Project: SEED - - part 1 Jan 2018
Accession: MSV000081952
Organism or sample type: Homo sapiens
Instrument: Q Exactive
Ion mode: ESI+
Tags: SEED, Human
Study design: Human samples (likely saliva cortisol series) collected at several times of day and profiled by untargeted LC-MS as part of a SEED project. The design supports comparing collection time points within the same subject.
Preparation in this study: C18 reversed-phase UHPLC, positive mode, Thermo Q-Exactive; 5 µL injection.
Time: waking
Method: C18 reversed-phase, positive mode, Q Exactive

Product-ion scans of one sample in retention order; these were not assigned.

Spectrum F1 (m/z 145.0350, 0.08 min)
56.9652	4
84.9597	100
97.0076	5
99.0440	6
102.9702	27
120.9808	13
121.9661	6
122.0191	66

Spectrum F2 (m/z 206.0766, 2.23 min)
87.0445	6
116.0532	11
122.1207	6
141.9774	13
157.1311	6
160.9835	6
163.9405	8
176.9718	8
183.0599	10
188.0681	7
206.0762	100

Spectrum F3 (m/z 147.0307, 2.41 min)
55.0547	3
64.9275	3
69.0337	5
83.0492	16
84.0810	4
84.9597	13
88.9526	19
97.0076	19
111.0438	3
120.0804	3
122.0192	16
123.0228	10
123.9644	26
124.0149	100
129.0545	3
142.0252	17
147.0313	4

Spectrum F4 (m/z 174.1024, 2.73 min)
69.0339	2
99.0032	7
122.0192	35
132.0037	9
133.0765	2
148.9768	5
149.9408	2
150.0142	55
151.9377	2
174.1025	100

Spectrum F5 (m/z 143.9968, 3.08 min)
56.9653	9
70.0129	6
79.0180	46
84.9598	100
88.0232	35
97.0076	6
97.0284	3
102.9703	28
120.0236	9
120.9808	16
121.9661	6
122.0192	40
134.0126	3

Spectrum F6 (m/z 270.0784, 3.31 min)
83.0020	4
84.1136	4
90.9478	6
130.9786	6
151.9758	4
165.0363	24
229.0524	100
247.0634	56

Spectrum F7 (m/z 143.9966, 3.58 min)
56.9652	12
70.0128	10
79.0180	70
84.9597	100
88.0231	55
97.0078	5
97.0283	3
102.9702	28
120.0236	10
120.9807	15
121.9660	8
122.0191	44
134.0121	4

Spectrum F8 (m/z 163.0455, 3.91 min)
80.9451	11
84.9597	51
102.9705	13
105.0336	14
116.9659	35
120.9805	6
122.0189	7
134.0126	3
138.0338	8
139.9820	77
140.0297	100
145.0651	3
163.0459	46

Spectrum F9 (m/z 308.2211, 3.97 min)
64.9074	3
154.1612	3
285.9173	3
290.2093	27
308.2188	100

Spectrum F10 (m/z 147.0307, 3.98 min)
64.9276	10
69.0337	4
84.9599	18
88.9525	5
97.0076	11
102.9700	3
122.0193	21
123.0228	4
123.9643	53
124.0148	100
142.0256	14
147.0313	4

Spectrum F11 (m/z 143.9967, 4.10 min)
56.9652	16
70.0127	13
79.0180	100
84.9597	68
88.0232	73
97.0077	3
97.0284	5
102.9702	19
120.0236	6
120.9808	11
121.9661	10
122.0192	32

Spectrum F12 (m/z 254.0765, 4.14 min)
105.0697	3
122.0192	4
133.0647	79
218.8724	2
231.0604	53
232.0628	3
236.0657	5
254.0766	100

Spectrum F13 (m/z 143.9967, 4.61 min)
56.9652	15
62.9294	6
70.0128	14
79.0180	100
84.9597	47
88.0231	74
97.0284	4
102.9702	13
120.0236	4
120.9807	7
121.9661	41
122.0191	24

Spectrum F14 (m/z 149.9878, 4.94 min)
51.9406	5
67.9352	50
68.9431	8
85.9454	6
86.0064	13
86.0258	6
87.0041	100
96.0094	19
99.0033	23
105.0335	20
107.0855	40
113.9638	18
118.9432	8
122.0191	82
126.9720	43
128.0192	19
131.9742	25
132.0036	17
140.0298	21
140.9512	28
144.9824	24
146.0299	6

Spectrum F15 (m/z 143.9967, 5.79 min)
56.9653	14
62.9294	5
70.0128	13
79.0180	100
84.9598	19
88.0232	71
97.0284	4
102.9703	5
120.9809	3
121.9661	37
122.0192	10

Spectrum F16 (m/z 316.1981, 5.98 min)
145.0644	3
147.0805	4
171.0802	4
187.1116	100
188.1148	26
199.1116	8
213.1270	4
227.1430	7
269.1912	6
316.1989	21

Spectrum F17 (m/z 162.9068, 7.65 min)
83.9834	10
90.9481	10
97.9766	9
105.0333	100
107.0509	11
112.9665	17
113.9634	23
116.9720	18
117.9796	13
131.9739	14
136.0875	12
140.0297	14
142.9157	10
152.0826	9

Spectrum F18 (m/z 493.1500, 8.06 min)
114.0010	7
251.0446	10
307.1078	12
308.1104	8
363.1725	35
375.3108	7
411.0920	100
412.0961	13
425.0674	10
429.1039	16
445.3935	7

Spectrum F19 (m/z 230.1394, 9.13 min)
66.0734	3
86.0155	3
90.9765	5
118.9491	9
119.9570	7
120.9655	5
121.9725	39
136.9597	6
148.0867	23
165.9625	43
183.9735	5
184.8889	35
189.1132	7
230.1413	100

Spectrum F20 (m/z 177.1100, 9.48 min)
84.0559	6
88.0216	11
93.8644	5
136.0871	7
149.1077	7
150.1026	10
153.9375	6
158.1943	6
159.9051	8
177.1140	100

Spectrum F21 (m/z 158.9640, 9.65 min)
90.9767	100

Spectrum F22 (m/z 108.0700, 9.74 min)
53.5121	11
56.7933	13
62.7607	14
64.4576	13
79.7533	13
108.0682	100

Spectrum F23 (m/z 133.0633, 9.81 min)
64.9278	6
65.0264	3
83.0481	5
86.0964	12
88.0043	5
89.0020	100
90.0008	15
92.0367	5
97.0094	6
98.0072	97
99.0061	4
101.0117	4
117.9595	12
133.0636	20

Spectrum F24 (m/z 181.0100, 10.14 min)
85.9006	6
97.0635	29
116.9718	100
124.0506	7
139.0742	44
139.9880	81
140.9960	8
157.8517	7
164.0798	8

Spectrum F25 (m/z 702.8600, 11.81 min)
90.9766	80
158.9640	69
226.9515	100
304.1046	6
331.7812	6
362.9293	12
461.5367	6
519.7574	6
656.3252	7

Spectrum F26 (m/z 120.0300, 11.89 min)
60.0448	3
67.9352	10
72.9373	27
78.9306	13
85.0069	37
88.0042	58
89.0020	24
89.9636	12
90.0008	6
90.9475	11
91.9643	3
94.0121	7
97.0095	51
98.0073	17
106.0147	3
113.9636	100
115.9639	14
117.9595	26

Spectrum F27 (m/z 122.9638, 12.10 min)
56.9652	31
70.0128	17
79.0179	100
88.0231	38

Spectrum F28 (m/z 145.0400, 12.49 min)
56.9652	4
62.9294	8
84.9597	100
97.0075	6
99.0440	8
102.9702	28
103.9557	5
116.9717	5
118.9674	6
120.9807	13
121.9661	46
122.0191	74
